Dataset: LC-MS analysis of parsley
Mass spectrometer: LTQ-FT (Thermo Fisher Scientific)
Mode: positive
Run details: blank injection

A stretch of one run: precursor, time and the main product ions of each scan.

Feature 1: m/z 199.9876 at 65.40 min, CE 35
158.8528 999
82.9801 25
98.0524 25
84.0086 22

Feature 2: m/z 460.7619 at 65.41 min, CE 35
442.1827 999
414.0863 479
443.3484 444
419.2475 238
415.3523 214
231.2311 170
416.1502 166
397.3171 156
399.2729 152
431.2878 152
230.1959 139
419.9379 127
289.2090 123
209.0883 117

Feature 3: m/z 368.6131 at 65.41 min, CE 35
350.3192 999
351.1442 544
327.1650 344
340.3495 162
311.1718 122
326.3573 97
116.0970 86
355.2182 85
332.3807 75
344.9730 72
358.9732 66
238.0169 64
237.1267 60
328.0544 52

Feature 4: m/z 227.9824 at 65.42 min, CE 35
186.9687 999
210.1639 126
208.9097 47
206.9815 47
108.9078 40
205.1348 36
185.0526 35
193.0499 24
94.9901 24
191.1375 22
114.9606 20

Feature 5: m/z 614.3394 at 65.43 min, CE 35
567.9927 999
596.4320 755
597.2095 749
569.1987 598
356.3330 562
595.7215 543
533.1093 484
588.9973 465
543.1077 452
490.4125 401
590.9980 367
495.0182 316
509.5659 310
481.2289 229

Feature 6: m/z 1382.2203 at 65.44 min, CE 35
1352.3940 999
1351.3804 365
1345.7725 218
1217.3229 184

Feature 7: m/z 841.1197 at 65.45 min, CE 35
823.2245 999
614.4681 606
620.0209 502
797.3973 466
782.6125 441
799.6468 424
708.0509 403
774.2294 395
697.2222 245
781.7219 188
715.4355 179
628.7759 162
403.3795 155
739.5483 146

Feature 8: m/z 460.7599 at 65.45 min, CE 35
442.1398 999
419.1169 448
443.3766 386
231.1317 310
416.4556 222
415.3871 182
398.2718 170
316.3632 156
310.3189 141
309.2722 138
424.2165 137
230.2763 137
312.9505 130
414.3127 128

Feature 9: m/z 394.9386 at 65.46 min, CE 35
377.3743 999
376.2943 164
307.1574 49
297.3109 38
353.1035 22
349.2361 21
341.2232 20

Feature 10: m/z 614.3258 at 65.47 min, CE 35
596.1709 999
567.7249 223
604.5353 211
598.6732 203
533.5326 158
319.2818 145
509.8607 128
297.1358 115
381.2675 115
544.1697 103
567.1188 96
568.3973 92
363.3301 88
519.4533 83

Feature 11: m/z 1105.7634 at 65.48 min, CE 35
1069.5599 999
939.6853 377
1088.5588 324
1098.9041 287
1090.5759 194

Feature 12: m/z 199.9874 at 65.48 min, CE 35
158.8704 999
84.1107 24
122.0467 24
